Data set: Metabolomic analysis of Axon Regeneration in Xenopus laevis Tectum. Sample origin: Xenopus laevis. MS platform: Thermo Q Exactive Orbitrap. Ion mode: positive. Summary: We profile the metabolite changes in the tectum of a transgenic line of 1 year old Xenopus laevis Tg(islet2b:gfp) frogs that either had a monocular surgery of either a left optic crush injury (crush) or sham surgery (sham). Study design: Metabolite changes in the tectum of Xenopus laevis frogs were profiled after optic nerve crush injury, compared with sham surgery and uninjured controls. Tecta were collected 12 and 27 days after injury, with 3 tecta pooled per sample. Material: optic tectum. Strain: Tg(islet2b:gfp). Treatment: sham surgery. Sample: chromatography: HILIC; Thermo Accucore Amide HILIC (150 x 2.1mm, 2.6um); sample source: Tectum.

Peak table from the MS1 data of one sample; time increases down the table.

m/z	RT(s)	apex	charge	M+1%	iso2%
157.097	271	2.9e5	-	-	-
139.086	271	2.4e5	-	-	-
237.030	271	2.3e5	-	-	-
160.096	271	1.9e5	-	-	-
225.071	271	1.8e5	-	-	-
89.079	271	1.7e5	-	-	-
109.076	271	1.4e5	-	-	-
171.112	271	1.3e5	-	-	-
212.985	271	1.2e5	-	-	-
170.123	271	1.1e5	-	-	-
83.053	271	1.0e5	-	-	-
446.258	271	9.9e4	-	-	-
125.071	271	9.0e4	-	-	-
358.206	271	8.9e4	-	-	-
114.103	271	7.6e4	-	-	-
490.284	271	7.6e4	-	-	-
314.180	271	7.2e4	-	-	-
134.081	272	3.4e5	-	-	-
206.102	272	1.9e5	-	-	-
178.107	273	2.5e5	-	-	-
256.024	273	1.3e5	-	-	-
85.040	273	7.5e4	-	-	-
402.232	274	8.8e4	-	-	-
260.043	275	1.3e5	-	-	-
83.070	275	7.7e4	-	-	-
196.144	276	1.9e5	-	-	-
169.133	276	1.3e5	-	-	-
278.232	276	8.6e4	-	-	-
196.003	279	9.2e5	-	-	-
323.224	279	8.2e5	1	8	-
83.059	279	4.7e5	-	-	-
167.154	279	3.9e5	-	-	-
222.054	279	3.7e5	-	-	-
278.066	279	3.2e5	2	43	-
302.195	279	2.3e5	-	-	-
199.001	279	2.2e5	-	-	-
200.022	279	2.1e5	-	-	-
207.112	279	1.2e5	-	-	-
83.081	279	1.1e5	-	-	-
83.068	279	9.4e4	-	-	-
336.273	279	7.6e4	-	-	-
79.990	280	6.4e5	-	-	-
148.113	280	2.6e5	-	-	-
148.133	280	2.0e5	-	-	-
120.081	280	1.9e5	-	-	-
124.075	280	1.8e5	-	-	-
168.123	280	1.7e5	-	-	-
200.996	280	1.3e5	-	-	-
193.143	280	8.0e4	-	-	-
326.073	280	7.6e4	-	-	-
105.104	281	1.1e6	-	-	-
124.097	281	2.1e5	-	-	-
136.112	282	2.2e5	-	-	-
82.066	282	2.0e5	-	-	-
238.026	282	9.7e4	-	-	-
222.169	283	7.5e5	1	12	-
84.058	283	6.8e5	-	-	-
208.117	283	5.6e5	1	12	-
212.149	283	4.6e5	-	-	-
122.096	283	3.4e5	-	-	-
134.081	283	3.2e5	-	-	-
197.000	283	2.6e5	-	-	-
206.102	283	2.4e5	-	-	-
210.169	283	1.5e5	-	-	-
205.143	283	7.9e4	-	-	-
118.065	283	7.7e4	-	-	-
152.128	283	7.5e4	-	-	-
83.041	284	1.2e5	-	-	-
245.180	287	1.1e5	-	-	-
103.514	287	7.5e4	-	-	-
90.092	288	7.9e5	-	-	-
79.990	288	7.3e5	-	-	-
108.081	288	1.0e5	-	-	-
240.143	288	8.8e4	-	-	-
115.050	288	7.2e4	-	-	-
104.088	289	1.4e5	-	-	-
104.071	289	1.1e5	-	-	-
104.111	290	5.8e5	-	-	-
104.118	290	4.8e5	-	-	-
104.097	290	4.4e5	-	-	-
104.135	290	3.7e5	-	-	-
207.206	290	3.5e5	-	-	-
243.183	290	3.0e5	1	14	-
104.115	290	2.8e5	-	-	-
253.211	290	1.3e5	-	-	-
192.122	290	9.8e4	-	-	-
104.096	291	4.1e5	-	-	-
104.136	291	3.3e5	-	-	-
104.116	291	2.9e5	-	-	-
120.102	291	2.4e5	-	-	-
104.080	291	2.1e5	-	-	-
104.113	291	1.8e5	-	-	-
104.123	291	1.6e5	-	-	-
104.130	291	1.5e5	-	-	-
104.046	291	1.3e5	-	-	-
107.090	292	7.3e4	-	-	-
104.079	293	6.0e5	-	-	-
104.084	293	1.7e5	-	-	-
104.085	293	1.1e5	-	-	-
104.168	293	9.6e4	-	-	-
104.705	293	8.4e4	-	-	-
182.138	295	7.8e4	-	-	-
789.451	295	7.2e4	-	-	-
278.066	296	2.3e5	-	-	-
164.128	296	8.1e4	-	-	-
110.071	296	7.8e4	-	-	-
79.990	298	8.5e5	-	-	-
76.076	298	1.1e5	-	-	-
195.122	299	2.4e5	-	-	-
179.148	301	6.9e5	-	-	-
137.118	301	4.0e5	-	-	-
176.164	301	2.4e5	-	-	-
173.128	301	1.7e5	-	-	-
255.156	301	1.0e5	-	-	-
75.100	302	9.6e5	-	-	-
273.166	302	4.7e5	-	-	-
217.104	302	3.0e5	-	-	-
196.205	302	2.8e5	1	22	-
278.066	302	2.4e5	-	-	-
115.123	302	2.3e5	-	-	-
261.130	302	1.1e5	-	-	-
333.333	302	9.3e4	-	-	-
313.197	302	8.1e4	-	-	-
101.108	302	8.0e4	-	-	-
299.313	302	7.4e4	-	-	-
232.115	306	9.0e5	1	7	-
166.086	306	6.5e5	-	-	-
106.111	306	5.7e5	-	-	-
243.183	306	5.6e5	1	11	35
137.118	306	5.1e5	-	-	-
323.224	306	4.7e5	1	8	-
273.166	306	3.9e5	1	13	-
176.164	306	3.8e5	-	-	-
256.299	306	3.3e5	-	-	-
106.114	306	3.1e5	-	-	-
332.330	306	3.1e5	-	-	-
120.102	306	3.0e5	-	-	-
265.111	306	3.0e5	-	-	-
304.299	306	3.0e5	-	-	-
298.310	306	2.8e5	-	-	-
139.123	306	2.8e5	-	-	-
134.117	306	2.7e5	-	-	-
207.206	306	2.7e5	-	-	-
196.206	306	2.6e5	-	-	-
82.049	306	2.5e5	-	-	-
215.125	306	2.5e5	-	-	-
196.144	306	2.3e5	-	-	-
217.104	306	2.3e5	-	-	-
301.284	306	2.1e5	-	-	-
121.974	306	2.1e5	-	-	-
106.951	306	2.0e5	-	-	-
278.066	306	1.8e5	-	-	-
318.291	306	1.8e5	-	-	-
329.315	306	1.7e5	-	-	-
255.156	306	1.7e5	-	-	-
96.922	306	1.6e5	-	-	-
168.113	306	1.6e5	-	-	-
233.078	306	1.5e5	-	-	-
203.995	306	1.5e5	-	-	-
148.133	306	1.5e5	-	-	-
181.028	306	1.5e5	-	-	-
300.325	306	1.3e5	-	-	-
148.114	306	1.3e5	-	-	-
80.948	306	1.2e5	-	-	-
313.198	306	1.1e5	-	-	-
122.924	306	1.0e5	-	-	-
117.110	306	9.7e4	-	-	-
144.102	306	9.5e4	-	-	-
112.896	306	9.4e4	-	-	-
278.232	306	9.1e4	-	-	-
173.078	306	9.0e4	-	-	-
164.128	306	8.7e4	-	-	-
157.097	306	8.5e4	-	-	-
137.948	306	8.2e4	-	-	-
205.993	306	8.1e4	-	-	-
200.996	306	7.7e4	-	-	-
289.140	306	7.4e4	-	-	-
123.971	306	7.3e4	-	-	-
277.104	306	7.3e4	-	-	-
178.122	306	7.2e4	-	-	-
166.107	307	3.7e5	-	-	-
203.223	307	3.4e5	-	-	-
81.988	307	2.6e5	-	-	-
69.045	307	1.7e5	-	-	-
182.086	307	1.6e5	-	-	-
134.081	307	1.5e5	-	-	-
271.130	307	9.0e4	-	-	-
150.058	307	7.7e4	-	-	-
90.977	313	1.1e6	-	-	-
207.206	313	2.3e5	-	-	-
134.081	313	9.1e4	-	-	-
123.079	314	1.1e6	-	-	-
132.102	314	1.1e6	1	6	-
121.016	314	6.0e5	-	-	-
202.180	314	5.5e5	1	13	-
304.299	314	5.1e5	1	28	-
332.330	314	4.3e5	1	27	-
323.224	314	4.2e5	-	-	-
222.169	314	3.7e5	-	-	-
255.156	314	3.4e5	1	14	-
